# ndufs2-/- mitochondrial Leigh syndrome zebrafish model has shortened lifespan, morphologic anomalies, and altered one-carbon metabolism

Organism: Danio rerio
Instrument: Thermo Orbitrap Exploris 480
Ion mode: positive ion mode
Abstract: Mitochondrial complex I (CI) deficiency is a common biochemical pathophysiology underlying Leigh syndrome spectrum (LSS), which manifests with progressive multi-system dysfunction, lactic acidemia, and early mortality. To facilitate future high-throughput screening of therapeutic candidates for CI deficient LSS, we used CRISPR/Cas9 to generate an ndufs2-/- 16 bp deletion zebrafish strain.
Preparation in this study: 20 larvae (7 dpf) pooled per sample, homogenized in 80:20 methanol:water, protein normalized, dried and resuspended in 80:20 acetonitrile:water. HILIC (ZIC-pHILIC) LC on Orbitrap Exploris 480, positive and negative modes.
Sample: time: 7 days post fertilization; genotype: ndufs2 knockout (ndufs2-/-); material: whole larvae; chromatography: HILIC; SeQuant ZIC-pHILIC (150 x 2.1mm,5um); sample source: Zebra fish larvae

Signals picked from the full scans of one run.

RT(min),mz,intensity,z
4.66,275.161,1.4e6,-
4.66,208.083,1.2e6,-
4.66,111.092,4.3e5,-
4.66,197.001,4.0e5,-
4.66,172.120,3.5e5,-
4.66,257.114,2.3e5,-
4.66,614.176,1.7e5,-
4.66,191.118,1.1e5,-
4.66,230.141,1.1e5,-
4.66,165.091,9.4e4,-
4.66,199.002,8.4e4,-
4.66,179.118,7.9e4,-
4.69,218.068,1.3e6,-
4.69,288.181,4.9e5,-
4.69,146.118,2.4e5,-
4.69,689.086,1.7e5,-
4.71,356.038,1.4e6,-
4.71,183.062,6.2e5,-
4.71,372.012,5.1e5,-
4.71,143.118,2.8e5,-
4.71,233.150,2.0e5,-
4.71,541.266,1.9e5,1
4.71,341.067,1.5e5,-
4.71,320.088,1.3e5,-
4.71,868.309,1.2e5,1
4.71,180.102,9.7e4,-
4.74,236.075,6.3e5,-
4.74,673.112,3.2e5,1
4.74,657.138,1.8e5,-
4.74,149.024,1.3e5,-
4.74,290.197,1.2e5,-
4.74,296.092,1.1e5,-
4.74,551.152,9.0e4,-
4.74,761.457,8.4e4,1
4.74,347.223,7.9e4,-
4.76,651.129,5.5e5,-
4.76,175.002,3.9e5,-
4.76,529.170,2.7e5,-
4.76,236.073,2.2e5,-
4.76,311.147,1.5e5,-
4.76,667.104,1.0e5,-
4.76,226.777,9.8e4,-
4.76,283.176,9.6e4,-
4.76,930.235,8.8e4,-
4.76,628.384,8.5e4,-
4.76,464.252,8.1e4,-
4.76,394.068,7.5e4,-
4.78,296.105,4.8e5,-
4.78,319.079,3.8e5,-
4.78,335.053,3.1e5,-
4.78,275.111,2.2e5,-
4.78,174.076,1.4e5,-
4.78,291.085,1.3e5,-
4.78,592.188,1.2e5,-
4.78,417.174,1.1e5,-
4.78,311.182,8.7e4,-
4.78,219.065,8.2e4,-
4.78,466.209,8.1e4,-
4.81,210.134,1.7e6,1
4.81,237.075,1.7e6,1
4.81,354.153,1.0e6,1
4.81,254.089,8.6e5,-
4.81,279.086,7.1e5,-
4.81,276.164,4.5e5,-
4.81,210.063,3.1e5,-
4.81,326.208,2.5e5,-
4.81,378.090,1.7e5,-
4.81,216.087,1.5e5,-
4.81,180.052,1.3e5,-
4.81,270.149,1.2e5,-
4.81,232.116,8.4e4,-
4.81,193.060,8.3e4,-
4.83,340.064,1.1e6,-
4.83,297.097,1.1e6,1
4.83,635.156,1.0e6,1
4.83,629.147,9.0e5,1
4.83,930.248,1.8e5,-
4.83,126.066,9.3e4,-
4.83,553.140,8.9e4,-
4.85,220.083,1.0e6,-
4.85,236.074,8.7e5,1
4.85,313.126,8.0e5,1
4.85,236.083,4.7e5,1
4.85,236.071,2.1e5,-
4.85,318.075,1.8e5,-
4.85,169.134,1.6e5,-
4.85,608.218,1.3e5,-
4.85,236.089,1.2e5,-
4.85,556.170,1.1e5,-
4.85,318.090,1.0e5,-
4.85,363.178,9.1e4,-
4.85,952.230,8.1e4,-
4.88,273.085,1.4e6,1
4.88,111.092,6.2e5,-
4.88,278.094,3.7e5,-
4.88,280.093,2.9e5,-
4.88,179.064,2.0e5,-
4.88,268.133,1.8e5,-
4.88,432.138,1.7e5,-
4.88,255.092,1.6e5,-
4.88,207.076,1.5e5,-
4.88,226.775,1.4e5,-
4.88,652.133,1.4e5,-
4.88,334.049,1.4e5,-
4.88,280.089,1.4e5,-
4.88,454.121,1.2e5,-
4.88,94.045,1.1e5,-
4.88,278.097,1.1e5,-
4.88,946.222,1.1e5,-
4.88,278.081,1.0e5,-
4.88,297.143,9.9e4,-
4.88,291.050,9.6e4,-
4.88,192.052,8.1e4,-
4.88,304.176,7.7e4,-
4.88,417.337,7.6e4,-
4.90,196.108,1.4e6,1
4.90,533.186,8.4e5,1
4.90,357.041,1.8e5,-
4.90,171.126,1.6e5,-
4.90,476.102,1.3e5,-
4.90,178.073,1.2e5,-
4.90,156.113,1.2e5,-
4.90,454.108,1.2e5,-
4.90,872.230,1.2e5,-
4.90,147.113,1.0e5,-
4.93,276.181,1.6e6,1
4.93,138.043,1.1e6,-
4.93,238.090,4.4e5,-
4.93,238.091,4.1e5,-
4.93,555.156,3.6e5,1
4.93,224.126,3.3e5,-
4.93,240.101,3.0e5,-
4.93,236.085,2.4e5,-
4.93,262.080,1.8e5,-
4.93,296.109,1.3e5,-
4.93,278.083,1.3e5,-
4.93,571.142,1.3e5,-
4.93,425.141,1.3e5,-
4.93,228.233,1.2e5,-
4.93,336.062,1.1e5,-
4.93,937.337,9.8e4,-
4.93,338.172,8.2e4,-
4.95,192.088,1.8e6,1
4.95,220.083,1.8e6,1
4.95,165.065,6.6e5,1
4.95,238.098,4.5e5,-
4.95,188.055,2.8e5,-
4.97,555.168,1.2e6,1
4.97,295.067,1.1e6,1
4.97,111.092,6.2e5,-
4.97,396.115,5.7e5,-
4.97,204.029,4.0e5,-
4.97,593.124,3.9e5,-
4.97,157.170,2.9e5,-
4.97,346.223,2.6e5,-
4.97,311.041,2.3e5,-
4.97,358.036,1.5e5,-
4.97,872.243,1.2e5,-
4.97,550.342,1.0e5,-
4.97,495.135,9.3e4,-
5.00,239.091,1.2e6,1
5.00,274.166,9.2e5,1
5.00,497.163,9.0e5,1
5.00,577.150,8.7e5,1
5.00,296.147,5.4e5,-
5.00,218.135,5.4e5,-
5.00,181.010,3.2e5,-
5.00,261.073,3.0e5,-
5.00,475.181,2.4e5,-
5.00,170.127,2.0e5,-
5.00,175.999,1.9e5,-
5.00,539.320,1.8e5,-
5.00,615.106,1.4e5,-
5.00,456.123,8.9e4,-
5.00,792.243,8.7e4,-
5.00,513.137,7.6e4,-
5.02,497.150,2.3e5,-
5.02,418.097,1.8e5,-
5.02,85.029,1.7e5,-
5.02,160.025,1.6e5,-
5.02,471.164,1.5e5,-
5.02,277.047,1.4e5,-
5.02,159.066,1.4e5,-
5.02,101.108,1.3e5,-
5.02,218.145,1.2e5,-
5.02,200.055,1.1e5,-
5.02,535.119,1.1e5,-
5.02,219.037,7.7e4,-
5.02,434.071,7.6e4,-
5.05,282.058,8.2e5,1
5.05,519.145,4.2e5,-
5.05,196.984,3.0e5,-
5.05,230.139,3.0e5,-
5.05,104.107,2.7e5,-
5.05,219.136,2.0e5,-
5.05,158.118,1.6e5,-
5.07,298.032,6.8e5,-
5.07,115.087,3.6e5,-
5.07,314.006,1.6e5,-
5.07,380.257,8.3e4,-
